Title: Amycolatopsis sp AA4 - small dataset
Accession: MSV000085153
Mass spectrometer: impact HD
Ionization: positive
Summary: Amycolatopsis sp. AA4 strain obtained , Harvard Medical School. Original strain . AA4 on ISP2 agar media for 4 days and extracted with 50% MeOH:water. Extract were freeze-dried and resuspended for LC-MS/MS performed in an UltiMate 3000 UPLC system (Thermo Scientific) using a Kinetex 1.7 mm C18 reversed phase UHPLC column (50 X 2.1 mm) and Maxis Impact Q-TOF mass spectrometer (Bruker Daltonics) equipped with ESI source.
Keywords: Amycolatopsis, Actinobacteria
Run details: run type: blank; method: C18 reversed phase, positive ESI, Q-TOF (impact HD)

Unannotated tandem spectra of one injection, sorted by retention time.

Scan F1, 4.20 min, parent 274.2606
70.033 / 4
85.072 / 1
88.046 / 9
89.049 / 1
102.063 / 4
103.066 / 1
106.059 / 9
212.219 / 2
230.232 / 3
256.249 / 17
257.253 / 3
274.260 / 100

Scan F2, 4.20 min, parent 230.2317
124.060 / 4
148.063 / 4
204.934 / 3
212.219 / 29
213.227 / 4
230.230 / 100

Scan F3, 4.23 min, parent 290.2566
88.046 / 18
118.059 / 7
122.053 / 4
242.232 / 100
243.235 / 15
272.245 / 5
290.256 / 44

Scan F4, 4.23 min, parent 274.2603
88.046 / 5
106.060 / 11
118.060 / 3
156.956 / 3
212.220 / 2
230.232 / 4
256.249 / 16
257.252 / 3
274.261 / 100

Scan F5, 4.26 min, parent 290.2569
74.027 / 3
88.045 / 24
118.059 / 11
122.055 / 5
242.232 / 100
243.235 / 14
272.244 / 6
290.256 / 48

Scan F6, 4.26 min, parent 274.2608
70.034 / 6
84.928 / 5
100.049 / 5
102.062 / 7
106.058 / 16
178.020 / 4
212.220 / 9
235.150 / 6
254.233 / 16
256.247 / 15
257.259 / 6
274.261 / 100

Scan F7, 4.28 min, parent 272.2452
86.028 / 5
87.035 / 3
100.048 / 19
106.059 / 4
118.061 / 4
254.232 / 100
255.237 / 18
256.247 / 9
272.244 / 16

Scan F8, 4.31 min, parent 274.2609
84.929 / 5
88.046 / 8
100.047 / 9
150.953 / 5
254.234 / 25
256.243 / 12
274.260 / 100

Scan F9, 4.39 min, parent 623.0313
289.929 / 4
331.945 / 7
351.951 / 5
393.963 / 15
413.971 / 11
415.964 / 12
455.983 / 14
457.979 / 4
475.988 / 16
477.986 / 32
540.004 / 79
541.006 / 9
558.014 / 23
623.032 / 100

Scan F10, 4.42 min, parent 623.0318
289.931 / 4
331.943 / 9
351.950 / 6
353.945 / 4
373.954 / 4
393.965 / 14
413.969 / 9
415.965 / 11
455.981 / 13
457.976 / 4
475.991 / 15
477.985 / 27
540.004 / 66
541.005 / 7
558.014 / 22
623.032 / 100

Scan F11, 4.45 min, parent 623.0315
289.932 / 4
331.944 / 8
351.950 / 6
353.947 / 4
393.961 / 16
413.971 / 7
415.964 / 10
455.981 / 16
457.976 / 4
475.990 / 17
477.985 / 30
540.005 / 70
541.003 / 7
558.017 / 25
623.032 / 100

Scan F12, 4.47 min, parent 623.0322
269.924 / 5
289.930 / 4
331.944 / 9
351.950 / 7
373.958 / 4
393.962 / 14
413.970 / 9
415.966 / 11
455.984 / 13
457.978 / 6
475.991 / 14
477.984 / 30
540.004 / 76
541.008 / 7
558.015 / 24
623.031 / 100

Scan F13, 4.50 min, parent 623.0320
289.931 / 7
331.942 / 11
351.951 / 6
373.955 / 4
393.963 / 15
413.970 / 12
415.965 / 7
455.983 / 14
457.979 / 4
475.989 / 17
477.986 / 28
540.004 / 74
541.007 / 9
558.015 / 26
623.032 / 100

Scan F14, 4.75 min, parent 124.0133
77.006 / 7
78.003 / 23
80.019 / 17
84.932 / 8
96.015 / 12
97.019 / 4
103.026 / 6
105.042 / 11
124.013 / 100

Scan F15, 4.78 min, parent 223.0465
84.929 / 5
114.976 / 5
121.077 / 5
132.986 / 5
151.002 / 6
180.959 / 5
189.002 / 8
190.982 / 63
191.980 / 7
192.983 / 7
207.014 / 66
208.015 / 20
208.995 / 100
209.994 / 20
210.988 / 13

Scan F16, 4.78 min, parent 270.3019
135.058 / 5
158.169 / 5
184.186 / 10
186.202 / 43
187.203 / 4
226.235 / 5
270.302 / 100

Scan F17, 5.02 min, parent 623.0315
287.930 / 4
289.929 / 5
290.915 / 5
331.943 / 9
351.950 / 7
393.962 / 15
413.970 / 10
415.966 / 10
455.982 / 14
457.979 / 4
475.988 / 13
477.986 / 30
478.988 / 4
540.003 / 78
541.002 / 11
558.016 / 25
623.032 / 100

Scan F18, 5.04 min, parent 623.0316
287.936 / 4
289.932 / 5
331.943 / 7
333.936 / 4
351.950 / 6
393.964 / 13
395.961 / 4
413.968 / 13
415.965 / 11
455.982 / 14
457.979 / 5
475.988 / 17
477.984 / 28
478.994 / 4
540.003 / 75
541.006 / 10
558.015 / 24
559.014 / 4
623.032 / 100

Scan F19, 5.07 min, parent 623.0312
289.932 / 6
331.943 / 7
351.949 / 5
393.963 / 15
413.969 / 10
415.965 / 8
455.982 / 12
457.979 / 5
475.990 / 14
477.985 / 28
540.004 / 77
541.005 / 8
558.016 / 25
623.032 / 100

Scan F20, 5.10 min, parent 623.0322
289.932 / 5
329.947 / 4
331.944 / 9
351.950 / 8
373.957 / 4
393.963 / 17
395.959 / 4
413.969 / 10
415.966 / 11
455.980 / 13
457.979 / 5
475.990 / 19
477.985 / 27
478.985 / 4
540.003 / 76
541.005 / 11
558.016 / 25
623.032 / 100

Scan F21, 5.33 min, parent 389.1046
149.022 / 9
167.036 / 10
207.015 / 27
208.013 / 5
208.992 / 6
223.047 / 41
224.048 / 14
225.026 / 100
226.026 / 23
227.019 / 13
265.004 / 5
281.036 / 12
282.043 / 4
283.020 / 3
284.019 / 3
299.051 / 33
300.051 / 13
301.044 / 4

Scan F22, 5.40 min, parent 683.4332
337.217 / 4
622.034 / 5
683.437 / 100

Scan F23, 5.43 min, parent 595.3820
139.050 / 8
162.031 / 7
293.123 / 6
511.235 / 6
595.383 / 100

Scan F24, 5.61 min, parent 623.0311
289.929 / 6
309.940 / 4
331.943 / 9
333.937 / 4
349.955 / 4
351.952 / 5
353.945 / 4
393.961 / 19
395.961 / 5
413.968 / 13
415.964 / 11
455.983 / 18
457.978 / 5
475.991 / 18
477.985 / 36
478.982 / 4
540.004 / 85
541.006 / 11
558.015 / 27
623.032 / 100

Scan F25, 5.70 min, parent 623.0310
125.967 / 4
269.926 / 3
289.931 / 6
291.927 / 4
331.946 / 7
351.950 / 5
393.963 / 14
395.961 / 4
413.970 / 11
415.968 / 9
455.980 / 19
457.978 / 3
475.990 / 15
477.983 / 27
478.990 / 3
540.003 / 72
541.006 / 11
558.016 / 24
623.031 / 100

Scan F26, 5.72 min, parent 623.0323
269.923 / 4
289.932 / 5
329.946 / 4
331.940 / 8
351.953 / 6
353.944 / 5
393.963 / 17
413.972 / 9
415.965 / 10
455.984 / 17
457.977 / 5
475.990 / 16
477.985 / 29
540.005 / 79
541.005 / 8
558.015 / 27
623.032 / 100

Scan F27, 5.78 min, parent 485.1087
69.036 / 2
223.075 / 3
485.109 / 100

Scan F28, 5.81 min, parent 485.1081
184.956 / 3
485.108 / 100

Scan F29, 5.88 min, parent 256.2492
88.046 / 18
102.063 / 16
172.063 / 5
212.217 / 7
256.248 / 100

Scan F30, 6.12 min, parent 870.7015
172.015 / 5
184.053 / 100
185.056 / 10
870.693 / 14
